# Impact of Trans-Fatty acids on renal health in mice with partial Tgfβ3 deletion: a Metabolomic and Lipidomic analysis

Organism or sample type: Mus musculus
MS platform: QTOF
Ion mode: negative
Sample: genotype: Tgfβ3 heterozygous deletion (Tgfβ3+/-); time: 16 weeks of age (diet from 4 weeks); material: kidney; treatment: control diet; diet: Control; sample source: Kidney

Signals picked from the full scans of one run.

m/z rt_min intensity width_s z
309.859 22.11 1.0e3 77 -
225.897 22.11 9.8e2 64 -
264.998 22.13 1.2e3 85 -
144.923 22.13 1.1e3 97 -
336.859 22.16 1.4e3 17 -
116.986 22.16 1.4e3 29 -
573.790 22.16 9.6e2 25 -
323.899 22.16 9.6e2 11 -
196.920 22.20 1.1e3 83 -
266.151 22.20 1.1e3 17 -
324.994 22.20 9.7e2 33 -
147.011 22.21 1.2e3 55 -
319.891 22.21 1.1e3 58 -
526.976 22.21 1.0e3 32 -
188.943 22.26 1.4e3 10 -
151.895 22.28 1.1e3 54 -
592.834 22.28 1.1e3 60 -
1325.198 22.28 9.8e2 35 -
474.841 22.31 1.0e3 83 -
1324.199 22.33 1.2e3 121 -
336.877 22.33 1.1e3 11 -
229.917 22.33 9.8e2 11 -
270.978 22.35 1.4e3 75 -
236.928 22.35 1.0e3 10 -
166.866 22.36 1.0e3 34 -
143.938 22.38 1.6e3 47 -
510.981 22.38 1.3e3 134 -
324.889 22.40 1.4e3 127 -
310.991 22.40 9.7e2 45 -
93.035 22.41 1.8e3 101 -
256.893 22.41 1.2e3 6 -
194.989 22.43 4.1e3 100 -
233.945 22.43 1.1e3 46 -
336.864 22.45 1.7e3 31 -
460.987 22.46 1.3e3 109 -
191.931 22.46 1.2e3 24 -
202.936 22.48 1.6e3 11 -
200.986 22.48 1.2e3 52 -
224.996 22.48 1.1e3 66 -
474.980 22.48 1.0e3 93 -
305.864 22.50 1.3e3 10 -
104.996 22.50 1.3e3 51 -
412.984 22.53 1.1e3 8 -
188.945 22.55 1.8e3 34 -
218.985 22.55 1.7e3 97 -
196.920 22.55 1.1e3 22 -
424.984 22.56 1.1e3 56 -
489.827 22.56 1.0e3 118 -
144.992 22.58 2.6e3 83 -
560.977 22.58 1.4e3 84 -
233.943 22.58 1.3e3 15 -
505.803 22.58 1.1e3 274 -
374.986 22.58 1.1e3 89 -
231.989 22.60 3.0e3 128 -
328.982 22.60 1.9e3 125 -
324.993 22.60 1.2e3 18 -
260.996 22.60 9.9e2 45 -
526.976 22.61 1.2e3 47 -
710.968 22.61 1.2e3 48 -
325.905 22.61 9.8e2 9 -
110.979 22.63 1.7e3 161 -
154.992 22.63 1.7e3 65 -
121.029 22.63 1.6e3 160 -
696.968 22.63 1.0e3 69 -
303.862 22.63 9.9e2 134 -
244.985 22.65 2.4e3 97 -
378.981 22.66 1.5e3 149 -
219.966 22.66 1.5e3 83 -
344.979 22.68 1.9e3 99 -
500.976 22.68 1.6e3 80 -
278.987 22.70 2.7e3 130 -
354.980 22.70 1.5e3 98 -
174.997 22.70 1.4e3 118 -
152.901 22.70 1.4e3 144 -
181.992 22.70 1.2e3 95 -
394.976 22.71 2.9e3 126 -
595.966 22.71 2.5e3 80 -
462.975 22.71 1.5e3 71 -
412.984 22.71 1.3e3 13 -
170.988 22.73 1.6e3 124 -
646.972 22.73 1.0e3 31 -
240.062 22.73 1.0e3 42 -
168.989 22.75 3.2e3 114 -
398.885 22.75 1.3e3 39 -
236.929 22.75 1.1e3 64 -
862.942 22.75 1.0e3 39 -
545.969 22.76 1.5e3 52 -
574.968 22.76 1.1e3 115 -
392.884 22.76 1.0e3 33 -
796.961 22.76 9.9e2 118 -
444.973 22.78 3.8e3 122 -
794.621 22.78 3.3e3 12 1
550.973 22.78 1.9e3 112 -
304.983 22.78 1.5e3 75 -
576.973 22.78 1.4e3 130 -
404.977 22.78 1.2e3 347 -
612.964 22.80 2.2e3 78 -
610.974 22.80 1.2e3 107 -
706.959 22.80 1.2e3 120 -
428.977 22.80 1.1e3 99 -
660.972 22.80 1.1e3 75 -
656.963 22.80 1.0e3 60 -
581.966 22.81 4.1e3 128 -
172.991 22.81 1.7e3 144 -
143.940 22.81 1.5e3 18 -
207.921 22.81 1.3e3 79 -
524.978 22.81 1.2e3 134 -
123.878 22.81 9.9e2 30 -
258.982 22.83 1.3e3 551 -
225.898 22.85 1.0e3 7 -
188.947 22.86 1.6e3 9 -
340.204 22.86 1.0e3 27 -
494.873 22.86 9.8e2 6 -
188.933 22.88 1.7e3 12 -
148.954 22.88 9.6e2 9 -
110.982 22.90 1.4e3 8 -
303.882 22.90 1.0e3 22 -
645.962 22.91 3.0e3 106 -
676.966 22.91 1.6e3 95 -
746.964 22.91 1.1e3 80 -
631.963 22.93 3.3e3 112 -
650.966 22.93 2.5e3 104 -
624.962 22.93 1.2e3 102 -
228.990 22.95 2.8e3 108 -
482.814 22.95 1.1e3 9 -
339.988 22.95 1.1e3 81 -
681.057 22.95 1.0e3 43 -
191.930 22.96 1.4e3 27 -
236.947 22.96 1.1e3 121 -
129.880 23.01 3.2e3 691 -
336.860 23.01 1.9e3 15 -
274.864 23.01 9.7e2 69 -
468.832 23.03 9.6e2 67 -
202.937 23.05 2.1e3 107 -
248.937 23.06 1.1e3 50 -
336.876 23.08 1.2e3 9 -
508.874 23.08 1.1e3 27 -
447.974 23.10 1.4e3 70 -
724.952 23.11 1.5e3 145 -
256.934 23.13 1.3e3 49 -
297.901 23.13 9.6e2 27 -
144.923 23.15 1.1e3 18 -
374.986 23.15 1.1e3 13 -
268.897 23.15 1.0e3 14 -
124.935 23.16 1.0e3 101 -
188.933 23.18 1.6e3 18 -
291.884 23.18 1.0e3 33 -
248.883 23.20 1.0e3 14 -
191.930 23.21 1.5e3 44 -
233.942 23.21 1.3e3 20 -
116.986 23.23 1.2e3 23 -
151.892 23.23 1.0e3 16 -
521.991 23.23 9.9e2 60 -
254.935 23.25 2.0e3 89 -
151.895 23.25 1.1e3 27 -
188.944 23.28 1.7e3 17 -
305.862 23.28 1.5e3 98 -
878.087 23.30 9.7e2 55 -
336.859 23.33 1.4e3 15 -
215.866 23.33 1.2e3 30 -
336.878 23.33 1.1e3 16 -
200.987 23.33 9.7e2 19 -
97.946 23.33 9.6e2 26 -
143.938 23.35 1.7e3 68 -
327.185 23.35 9.9e2 14 -
734.824 23.36 9.8e2 118 -
233.931 23.41 1.0e3 10 -
196.920 23.43 1.4e3 52 -
233.945 23.43 1.1e3 20 -
148.952 23.45 1.0e3 51 -
533.020 23.46 9.7e2 78 -
598.851 23.48 1.3e3 392 -
376.927 23.53 1.2e3 132 -
152.902 23.56 1.1e3 6 -
248.883 23.58 9.9e2 17 -
144.923 23.60 1.1e3 68 -
178.951 23.61 1.5e3 101 -
181.992 23.61 1.0e3 45 -
188.933 23.65 1.6e3 16 -
339.876 23.65 9.9e2 39 -
116.986 23.66 1.6e3 97 -
306.913 23.66 1.2e3 102 -
656.883 23.70 1.1e3 178 -
188.947 23.71 1.9e3 16 -
398.884 23.73 1.2e3 24 -
296.990 23.73 9.9e2 17 -
160.976 23.76 2.1e3 18 -
219.950 23.81 1.3e3 7 -
474.841 23.86 1.0e3 93 -
514.892 23.91 1.5e3 638 -
398.885 23.95 1.3e3 52 -
973.769 23.96 1.2e3 18 -
267.934 24.00 1.1e3 51 -
305.862 24.03 1.1e3 33 -
123.006 24.03 1.0e3 9 -
236.929 24.06 1.2e3 65 -
221.025 24.06 1.0e3 99 -
151.895 24.06 9.6e2 49 -
233.931 24.06 9.6e2 7 -
225.897 24.10 1.2e3 62 -
324.888 24.13 1.5e3 138 -
330.896 24.13 1.2e3 139 -
926.946 24.13 1.0e3 16 -
215.866 24.13 1.0e3 42 -
207.920 24.15 1.4e3 40 -
165.979 24.15 1.1e3 42 -
418.847 24.15 9.8e2 48 -
229.916 24.20 1.1e3 19 -
392.885 24.21 1.0e3 28 -
999.785 24.23 2.3e3 18 1
270.975 24.25 9.6e2 37 -
188.933 24.26 1.6e3 17 -
336.859 24.30 1.5e3 13 -
191.930 24.30 1.5e3 38 -
219.952 24.30 1.2e3 14 -
344.864 24.30 1.1e3 69 -
170.912 24.30 1.0e3 54 -
272.866 24.31 1.2e3 168 -
188.947 24.35 1.6e3 18 -
225.898 24.36 1.0e3 11 -
458.863 24.38 1.0e3 15 -
129.976 24.40 1.9e3 418 -
233.944 24.40 1.0e3 23 -
355.028 24.41 9.9e2 12 -
290.934 24.43 1.1e3 61 -
341.109 24.46 1.7e3 503 -
188.933 24.48 1.6e3 42 -
393.172 24.48 1.6e3 695 -
324.891 24.48 1.1e3 6 -
392.881 24.50 1.0e3 16 -
148.954 24.50 9.8e2 8 -
340.857 24.53 1.5e3 80 -
219.951 24.53 1.4e3 28 -
975.784 24.53 1.3e3 24 1
143.937 24.55 1.6e3 44 -
305.865 24.55 1.3e3 21 -
1049.934 24.55 1.0e3 199 -
319.890 24.56 1.5e3 246 -
336.860 24.56 1.3e3 7 -
165.979 24.60 9.8e2 31 -
233.939 24.63 1.1e3 9 -
110.979 24.65 2.1e3 64 -
374.985 24.68 1.1e3 6 -
270.978 24.68 1.1e3 37 -
375.950 24.70 1.3e3 8 -
530.866 24.70 1.3e3 530 -
353.856 24.73 1.1e3 141 -
606.038 24.73 1.0e3 14 -
336.866 24.75 1.6e3 11 -
219.966 24.75 1.4e3 86 -
254.934 24.75 1.2e3 6 -
203.941 24.76 1.7e3 312 -
290.985 24.76 1.0e3 78 -
950.945 24.78 1.2e3 644 -
173.909 24.78 1.2e3 110 -
411.880 24.78 1.0e3 105 -
61.989 24.81 1.5e3 563 -
489.826 24.81 1.1e3 44 -
1001.801 24.83 3.4e3 26 1
233.933 24.83 1.2e3 8 -
412.980 24.83 1.0e3 28 -
217.952 24.85 1.3e3 526 -
266.151 24.85 1.2e3 361 -
446.905 24.86 1.8e3 577 -
260.916 24.86 1.1e3 164 -
150.961 24.86 1.1e3 89 -
305.861 24.88 1.3e3 16 -
188.941 24.90 1.6e3 11 -
143.941 24.90 1.3e3 5 -
219.953 24.93 1.4e3 13 -
392.883 24.95 1.1e3 34 -
384.863 24.96 9.9e2 128 -
144.922 24.96 9.8e2 11 -
474.840 24.98 1.2e3 13 -
262.911 24.98 1.0e3 103 -
666.836 25.00 1.2e3 212 -
328.956 25.05 1.0e3 8 -
373.954 25.06 2.0e3 12 -
233.939 25.06 1.4e3 13 -
254.933 25.06 1.4e3 13 -
299.934 25.06 1.2e3 14 -
606.038 25.06 1.1e3 13 -
375.951 25.06 1.0e3 9 -
510.981 25.08 1.3e3 236 -
370.002 25.08 1.2e3 7 -
355.028 25.08 1.1e3 6 -
540.821 25.08 1.0e3 251 -
191.930 25.10 1.7e3 32 -
336.865 25.11 1.6e3 5 -
188.942 25.13 1.6e3 7 -
924.937 25.15 1.5e3 657 -
560.977 25.15 1.3e3 316 -
340.203 25.15 1.1e3 133 -
412.977 25.15 9.6e2 10 -
756.955 25.16 1.1e3 295 -
303.862 25.16 1.1e3 40 -
294.953 25.18 1.9e3 595 -
128.933 25.20 1.4e3 359 -
97.946 25.20 1.2e3 124 -
806.966 25.20 1.0e3 31 -
123.006 25.20 9.8e2 7 -
250.145 25.21 1.4e3 24 -
354.980 25.21 1.4e3 338 -
336.877 25.21 1.2e3 15 -
390.905 25.21 1.1e3 20 -
478.824 25.21 9.6e2 25 -
398.884 25.23 1.3e3 131 -
650.866 25.23 1.1e3 154 -
257.919 25.23 1.0e3 49 -
608.807 25.23 1.0e3 21 -
254.924 25.25 1.1e3 6 -
324.991 25.25 1.0e3 62 -
310.931 25.26 3.5e3 587 -
576.973 25.26 1.4e3 252 -
270.978 25.26 1.1e3 17 -
660.970 25.28 9.8e2 135 -
476.830 25.30 1.0e3 99 -
556.815 25.30 9.9e2 57 -
290.935 25.31 1.0e3 64 -
856.949 25.31 9.9e2 58 -
152.899 25.33 1.3e3 35 -
188.933 25.35 1.6e3 5 -
229.916 25.36 1.2e3 77 -
524.974 25.36 1.0e3 87 -
926.948 25.38 1.1e3 131 -
574.968 25.38 1.0e3 163 -
254.929 25.38 1.0e3 7 -
606.038 25.41 9.7e2 33 -
373.954 25.43 1.5e3 14 -
468.832 25.43 1.1e3 117 -
254.934 25.45 1.1e3 4 -
294.989 25.46 1.7e3 31 -
270.975 25.46 1.2e3 6 -
170.912 25.46 9.9e2 22 -
344.864 25.48 1.1e3 124 -
881.946 25.48 1.0e3 463 -
592.835 25.50 1.4e3 539 -
233.931 25.50 9.9e2 6 -
656.962 25.50 9.7e2 16 -
236.929 25.51 1.1e3 19 -
131.969 25.51 1.1e3 9 -
325.904 25.51 9.8e2 19 -
324.887 25.53 1.3e3 22 -
188.933 25.55 1.6e3 8 -
233.938 25.56 1.1e3 9 -
892.944 25.56 1.1e3 234 -
191.948 25.58 2.3e3 24 -
862.943 25.58 1.3e3 289 -
460.985 25.58 1.2e3 219 -
175.962 25.60 2.3e3 639 -
94.918 25.60 2.1e3 502 -
188.947 25.60 1.8e3 8 -
274.863 25.60 1.3e3 157 -
124.934 25.61 1.1e3 120 -
305.863 25.63 1.3e3 56 -
224.997 25.63 1.1e3 35 -
474.978 25.63 1.0e3 196 -
812.947 25.65 1.3e3 207 -
610.974 25.65 1.1e3 191 -
539.896 25.66 1.1e3 304 -
200.987 25.66 1.1e3 37 -
507.875 25.66 9.7e2 78 -
117.936 25.70 1.2e3 321 -
219.951 25.71 1.4e3 27 -
624.800 25.71 1.2e3 75 -
374.987 25.71 1.0e3 76 -
392.884 25.71 9.9e2 73 -
310.962 25.73 1.3e3 41 -
173.909 25.73 9.9e2 37 -
370.003 25.75 1.0e3 10 -
297.901 25.75 9.5e2 21 -
178.951 25.76 1.6e3 310 -
170.912 25.76 9.9e2 11 -
373.954 25.78 1.9e3 13 -
306.912 25.78 1.3e3 274 -
336.877 25.78 1.2e3 23 -
219.966 25.78 1.1e3 27 -
340.984 25.78 9.6e2 89 -
299.934 25.80 1.2e3 16 -
385.981 25.80 1.1e3 19 -
248.886 25.81 1.0e3 29 -
254.933 25.83 1.3e3 14 -
144.923 25.85 1.1e3 60 -
191.931 25.86 1.6e3 26 -
473.284 25.86 1.4e3 91 -
84.940 25.86 9.9e2 10 -
131.968 25.86 9.6e2 5 -
424.984 25.88 1.1e3 107 -
269.131 25.90 1.3e3 326 -
576.861 25.91 1.2e3 351 -
262.911 25.91 1.1e3 38 -
378.918 25.93 3.1e3 705 -
974.933 25.93 1.3e3 516 -
297.901 25.93 1.2e3 42 -
846.961 25.93 9.7e2 18 -
129.867 25.95 2.3e3 453 -
188.933 25.95 1.8e3 14 -
624.961 25.95 1.1e3 212 -
489.827 25.95 1.1e3 46 -
138.906 25.96 1.8e3 192 -
